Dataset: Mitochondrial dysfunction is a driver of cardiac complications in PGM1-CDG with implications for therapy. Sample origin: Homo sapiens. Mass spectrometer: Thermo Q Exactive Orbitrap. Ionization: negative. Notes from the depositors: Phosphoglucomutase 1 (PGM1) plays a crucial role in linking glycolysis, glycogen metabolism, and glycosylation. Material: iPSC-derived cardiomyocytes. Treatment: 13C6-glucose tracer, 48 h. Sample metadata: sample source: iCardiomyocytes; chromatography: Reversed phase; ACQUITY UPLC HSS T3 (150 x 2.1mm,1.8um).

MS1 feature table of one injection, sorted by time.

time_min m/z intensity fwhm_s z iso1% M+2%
30.28 299.258 1.5e6 17 - - -
30.28 319.227 1.4e6 12 1 25 -
30.28 332.270 9.3e5 35 - - -
30.28 384.254 5.5e5 10 1 30 -
30.29 441.370 7.8e5 16 - - -
30.29 284.223 5.9e6 10 1 17 -
30.29 213.186 1.0e6 22 - - -
30.29 345.194 7.0e5 9 - - -
30.31 431.312 1.5e6 12 1 22 -
30.32 416.301 1.9e6 18 - - -
30.32 351.253 6.4e5 9 - - -
30.33 428.349 4.4e6 10 1 23 3
30.33 406.296 6.8e5 15 - - -
30.34 130.944 9.8e6 2 - - -
30.35 114.092 2.3e6 18 1 7 -
30.35 368.328 2.0e6 12 1 24 -
30.35 481.401 6.7e5 18 1 29 -
30.36 196.171 2.3e6 16 1 13 -
30.38 408.359 5.9e5 13 1 27 -
30.39 354.264 5.3e6 11 1 21 -
30.39 468.381 6.6e5 12 1 27 -
30.41 417.333 1.2e6 16 1 25 -
30.42 415.354 1.3e6 27 1 23 -
30.42 397.307 1.3e6 20 1 25 -
30.43 130.944 9.3e6 9 - - -
30.44 455.349 5.2e5 17 - - -
30.45 415.317 1.3e7 23 1 23 3
30.45 471.380 6.7e5 27 - - -
30.46 401.302 1.3e6 55 1 23 -
30.47 427.318 5.5e6 14 1 23 4
30.47 139.076 1.2e6 14 - - -
30.48 158.119 1.3e7 36 1 9 -
30.48 227.213 7.1e6 13 1 14 -
30.48 391.274 1.3e6 24 - - -
30.48 304.228 1.1e6 17 1 24 -
30.48 403.273 9.4e5 13 1 18 31
30.51 496.412 2.8e6 14 1 30 -
30.52 413.374 4.9e6 10 1 25 -
30.52 248.202 2.5e6 10 1 17 -
30.52 332.270 9.1e5 10 - - -
30.52 240.233 8.8e5 12 1 16 -
30.53 272.223 1.2e6 10 1 19 -
30.54 251.201 3.0e6 11 1 16 -
30.54 335.270 1.2e6 10 1 18 -
30.55 115.921 1.6e7 5 - - -
30.55 463.317 2.2e6 12 1 27 -
30.55 403.296 1.1e6 12 1 24 -
30.58 434.302 6.4e5 15 - - -
30.59 501.355 8.5e5 16 1 32 -
30.60 421.307 2.7e6 11 1 22 -
30.60 409.343 8.5e5 21 1 27 -
30.62 526.459 1.3e6 20 1 29 -
30.62 426.370 5.6e5 36 - - -
30.63 130.944 9.0e6 5 - - -
30.63 486.428 5.9e5 14 - - -
30.64 253.365 2.9e6 2 - - -
30.64 234.976 6.8e5 65 - - -
30.64 423.359 6.7e5 11 1 25 -
30.66 438.359 1.6e7 10 1 27 4
30.66 378.337 4.6e6 8 1 26 -
30.66 332.270 9.1e5 9 - - -
30.66 356.299 6.4e5 27 - - -
30.66 213.186 5.4e5 7 - - -
30.67 212.165 2.0e6 9 1 15 -
30.67 424.343 6.1e5 10 - - -
30.69 369.275 1.6e6 13 - - -
30.70 130.944 1.2e7 4 - - -
30.71 338.269 1.0e6 8 - - -
30.71 403.317 6.8e5 52 - - -
30.71 602.330 5.4e5 11 - - -
30.71 172.966 5.3e5 137 - - -
30.71 125.097 5.0e5 7 - - -
30.72 486.391 7.9e5 37 - - -
30.72 499.339 7.4e5 8 1 26 -
30.74 489.277 2.9e6 10 - - -
30.75 251.352 1.0e7 3 - - -
30.75 253.370 1.4e6 3 - - -
30.75 255.380 7.9e5 3 - - -
30.76 336.373 4.5e6 18 - - -
30.77 172.098 3.1e6 14 - - -
30.77 483.380 2.3e6 14 1 29 -
30.77 401.338 1.3e6 14 - - -
30.77 414.314 1.0e6 14 - - -
30.77 152.035 8.5e5 457 - - -
30.77 599.320 7.8e5 9 - - -
30.77 596.696 7.0e5 11 - - -
30.77 593.648 5.5e5 6 - - -
30.77 682.767 5.4e5 11 - - -
30.78 130.944 1.5e7 6 - - -
30.78 413.496 4.9e6 15 - - -
30.78 633.716 4.8e6 9 1 44 13
30.78 255.366 1.9e6 5 - - -
30.78 254.353 1.8e6 5 - - -
30.78 253.354 1.7e6 7 - - -
30.78 678.737 1.5e6 7 1 48 14
30.78 145.014 8.9e5 19 - - -
30.78 490.281 8.4e5 9 - - -
30.78 773.678 8.1e5 9 1 63 -
30.78 694.695 6.6e5 10 - - -
30.78 586.646 1.6e7 15 - - -
30.78 257.378 2.3e6 12 - - -
30.78 759.663 2.1e6 12 - - -
30.78 432.384 1.1e6 14 - - -
30.78 725.725 1.0e6 9 1 38 -
30.78 588.652 1.0e6 14 - - -
30.78 532.735 8.3e5 14 - - -
30.78 429.397 8.2e5 9 - - -
30.78 594.680 6.4e5 7 - - -
30.78 483.539 6.1e5 15 - - -
30.78 239.059 6.1e5 5 - - -
30.78 608.659 6.1e5 10 - - -
30.78 459.335 6.0e5 7 - - -
30.78 537.586 4.9e5 14 - - -
30.79 473.282 1.5e7 9 1 32 5
30.79 300.376 4.5e6 6 1 16 -
30.79 610.675 2.5e6 10 1 39 -
30.79 255.367 2.4e6 10 - - -
30.79 286.362 1.1e6 7 - - -
30.79 253.820 9.6e5 4 - - -
30.79 248.333 8.7e5 3 - - -
30.79 663.737 7.0e5 4 - - -
30.79 778.706 6.3e5 15 - - -
30.79 677.730 6.0e5 5 - - -
30.79 467.453 5.7e5 10 - - -
30.80 313.385 8.9e6 11 - - -
30.80 600.661 5.1e6 15 1 37 -
30.80 287.368 3.0e6 12 1 21 -
30.80 364.373 2.4e6 14 - - -
30.80 299.369 1.6e6 10 - - -
30.80 337.377 1.1e6 13 - - -
30.80 290.347 8.0e5 11 - - -
30.80 609.669 7.5e5 7 - - -
30.80 445.320 5.3e5 11 - - -
30.80 292.344 4.9e5 7 - - -
30.81 250.346 1.1e7 10 - - -
30.81 506.731 9.0e6 9 - - -
30.81 505.725 3.3e6 6 - - -
30.81 312.379 1.8e6 11 - - -
30.81 110.976 1.7e6 196 - - -
30.81 577.654 1.7e6 9 1 49 -
30.81 632.709 1.4e6 9 - - -
30.81 255.558 1.1e6 3 - - -
30.81 701.734 9.2e5 15 - - -
30.81 576.647 6.0e5 9 - - -
30.81 612.690 5.9e5 10 - - -
30.81 468.381 5.7e5 14 - - -
30.81 892.641 5.4e5 7 - - -
30.82 413.374 6.2e6 9 1 24 -
30.82 249.340 3.3e6 11 1 13 -
30.82 412.490 1.7e6 13 - - -
30.82 414.500 1.4e6 14 1 21 -
30.82 893.648 1.3e6 8 1 42 -
30.82 760.666 9.4e5 11 - - -
30.82 363.367 7.1e5 14 - - -
30.82 349.351 5.1e5 14 - - -
30.82 370.278 5.0e5 13 - - -
30.82 598.649 4.9e5 12 - - -
30.83 587.649 5.4e6 15 - - -
30.83 585.640 4.7e6 15 - - -
30.83 584.633 1.4e6 13 - - -
30.83 504.717 1.0e6 7 - - -
30.83 578.532 9.9e5 10 1 38 -
30.83 512.759 9.7e5 9 - - -
30.83 240.233 7.8e5 7 - - -
30.83 346.238 6.8e5 7 - - -
30.84 350.358 1.6e6 15 - - -
30.84 599.655 1.5e6 15 - - -
30.84 530.725 1.5e6 14 - - -
30.84 664.721 1.0e6 10 - - -
30.84 254.346 8.0e5 5 - - -
30.84 698.295 7.2e5 11 1 46 -
30.84 745.647 6.9e5 10 - - -
30.84 529.719 6.4e5 14 - - -
30.84 286.238 6.2e5 11 - - -
30.85 300.376 3.4e6 8 - - -
30.85 382.295 2.6e6 13 1 28 -
30.85 376.321 9.6e5 12 1 39 -
30.85 255.556 8.0e5 14 - - -
30.85 253.193 7.6e5 11 - - -
30.85 254.333 6.4e5 11 - - -
30.85 380.280 6.1e5 11 - - -
30.86 252.351 9.2e5 6 - - -
30.87 530.370 7.5e5 13 - - -
30.87 662.705 6.0e5 11 - - -
30.87 519.380 5.0e5 14 - - -
30.88 254.379 7.7e6 10 - - -
30.88 227.201 6.1e6 13 1 15 -
30.88 531.731 2.5e6 14 - - -
30.88 335.367 1.4e6 17 - - -
30.89 509.766 7.6e5 4 - - -
30.89 253.377 7.5e5 11 - - -
30.89 699.725 5.9e5 15 - - -
30.90 254.387 1.3e6 3 - - -
30.90 482.580 7.2e5 10 - - -
30.90 648.726 5.2e5 11 - - -
30.91 226.145 1.5e7 133 - - -
30.91 116.929 4.6e6 178 - - -
30.91 700.731 1.7e6 16 - - -
30.91 353.268 1.7e6 7 1 25 -
30.91 254.923 7.4e5 5 - - -
